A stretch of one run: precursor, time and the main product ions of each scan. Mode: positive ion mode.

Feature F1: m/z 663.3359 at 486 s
very strong [above 50% of base peak]: 663.3361 | medium [4-15%]: 543.3841 | weak [below 4%]: 539.3433	544.3859	561.3941	562.3852	563.4069

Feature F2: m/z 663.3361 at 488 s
very strong [above 50% of base peak]: 663.3361 | medium [4-15%]: 543.3891 | weak [below 4%]: 133.0851	301.2748	544.3918	561.3943	562.3951	661.3989

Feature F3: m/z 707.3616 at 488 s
very strong [above 50% of base peak]: 707.3616 | weak [below 4%]: 587.4123	605.4208	606.4225	607.4323

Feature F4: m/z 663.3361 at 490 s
very strong [above 50% of base peak]: 663.3348 | medium [4-15%]: 133.0852	543.3872 | weak [below 4%]: 561.4023	562.3968	583.4457

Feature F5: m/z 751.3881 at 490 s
very strong [above 50% of base peak]: 751.3871 | medium [4-15%]: 649.4491	650.4481 | weak [below 4%]: 631.4431	651.4517

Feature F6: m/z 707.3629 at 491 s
very strong [above 50% of base peak]: 707.3615 | medium [4-15%]: 587.4098	607.4239 | weak [below 4%]: 133.0850	588.4132	605.4208	606.4265

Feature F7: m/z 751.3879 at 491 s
very strong [above 50% of base peak]: 751.3874 | medium [4-15%]: 650.4515 | weak [below 4%]: 631.4328	649.4559	651.4595	749.3649

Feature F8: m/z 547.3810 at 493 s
very strong [above 50% of base peak]: 547.3800

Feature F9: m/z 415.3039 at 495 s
very strong [above 50% of base peak]: 415.3033 | strong [15-50%]: 413.1939 | medium [4-15%]: 142.9382	309.2778	354.3365

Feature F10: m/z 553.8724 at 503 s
very strong [above 50% of base peak]: 551.3560	552.3574 | strong [15-50%]: 133.0849	177.1087 | medium [4-15%]: 144.0754	221.1361	333.1871	377.2097	419.2216

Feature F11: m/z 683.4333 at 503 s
very strong [above 50% of base peak]: 683.4333

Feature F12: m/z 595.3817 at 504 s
very strong [above 50% of base peak]: 595.3804

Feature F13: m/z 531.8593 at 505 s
very strong [above 50% of base peak]: 133.0853	177.1126	178.1145	289.1631	333.1881	334.1898	377.2112

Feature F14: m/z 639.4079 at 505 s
very strong [above 50% of base peak]: 639.4084

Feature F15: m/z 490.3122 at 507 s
very strong [above 50% of base peak]: 490.3122 | medium [4-15%]: 133.0858	144.0732	177.1106	233.0676	289.1606	333.1891	377.2162	421.2408	487.3598

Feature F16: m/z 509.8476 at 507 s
very strong [above 50% of base peak]: 507.3297 | strong [15-50%]: 508.3311 | medium [4-15%]: 177.1118	377.2162	421.2162	431.2412	433.2428 | weak [below 4%]: 144.0762	289.1628	387.2201

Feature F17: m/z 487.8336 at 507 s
very strong [above 50% of base peak]: 133.0854	177.1113	333.1883 | strong [15-50%]: 144.0768	166.0884	375.2002	377.2131	421.2360

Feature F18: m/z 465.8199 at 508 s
very strong [above 50% of base peak]: 463.3040	464.3054 | medium [4-15%]: 133.0867	144.0775	177.1111	333.1870	334.1960	377.2056	385.2588 | weak [below 4%]: 166.0848

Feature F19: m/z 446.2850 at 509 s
very strong [above 50% of base peak]: 446.2846 | strong [15-50%]: 443.3335	444.3358 | medium [4-15%]: 133.0865	177.1125	333.1859	375.1953	377.2145	443.2776	443.7742

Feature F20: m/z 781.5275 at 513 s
very strong [above 50% of base peak]: 781.5269

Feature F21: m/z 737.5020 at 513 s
very strong [above 50% of base peak]: 737.5015 | weak [below 4%]: 177.1114

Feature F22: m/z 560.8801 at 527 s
very strong [above 50% of base peak]: 133.0834	177.1107 | strong [15-50%]: 89.0558	144.0755	166.0887	188.1033	221.1398	333.1884	377.2116	419.2284

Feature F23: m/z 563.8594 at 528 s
very strong [above 50% of base peak]: 561.3939	563.8605 | medium [4-15%]: 133.0888	166.0911	177.1109	221.1390	333.1851	377.2147	560.8629

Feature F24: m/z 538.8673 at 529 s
very strong [above 50% of base peak]: 133.0851	144.0763	177.1106	289.1620 | strong [15-50%]: 166.0931	199.0931	333.1854	340.3158	375.2055	377.2140

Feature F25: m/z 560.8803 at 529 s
very strong [above 50% of base peak]: 102.0642	144.0767	177.1105 | strong [15-50%]: 133.0850	166.0871	221.1389	333.1870

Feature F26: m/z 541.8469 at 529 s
very strong [above 50% of base peak]: 541.8436 | medium [4-15%]: 133.0859	177.1109	289.1644	333.1848	340.3185	378.2189	419.2263 | weak [below 4%]: 144.0762	221.1433

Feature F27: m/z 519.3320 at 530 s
very strong [above 50% of base peak]: 519.3304 | strong [15-50%]: 517.3693 | medium [4-15%]: 133.0835	144.0761	162.9903	177.1116	333.1887	377.2151 | weak [below 4%]: 516.3150	516.8279

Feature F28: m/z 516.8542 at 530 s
very strong [above 50% of base peak]: 133.0854	177.1102	333.1892	377.2152 | strong [15-50%]: 144.0751	166.0909	221.1356	289.1637	375.1983	421.2356

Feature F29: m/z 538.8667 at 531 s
very strong [above 50% of base peak]: 133.0858	144.0769	166.0886	177.1115	221.1409	333.1862

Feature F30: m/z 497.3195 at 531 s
very strong [above 50% of base peak]: 497.3187 | medium [4-15%]: 133.0844	144.0752	166.0874	177.1109	289.1632	333.1919	494.3077	494.8115 | weak [below 4%]: 377.2148

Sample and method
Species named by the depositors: Homo sapiens
Mass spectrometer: maXis
Run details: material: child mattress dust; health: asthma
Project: Mattress Dust
Keywords: asthma
Repository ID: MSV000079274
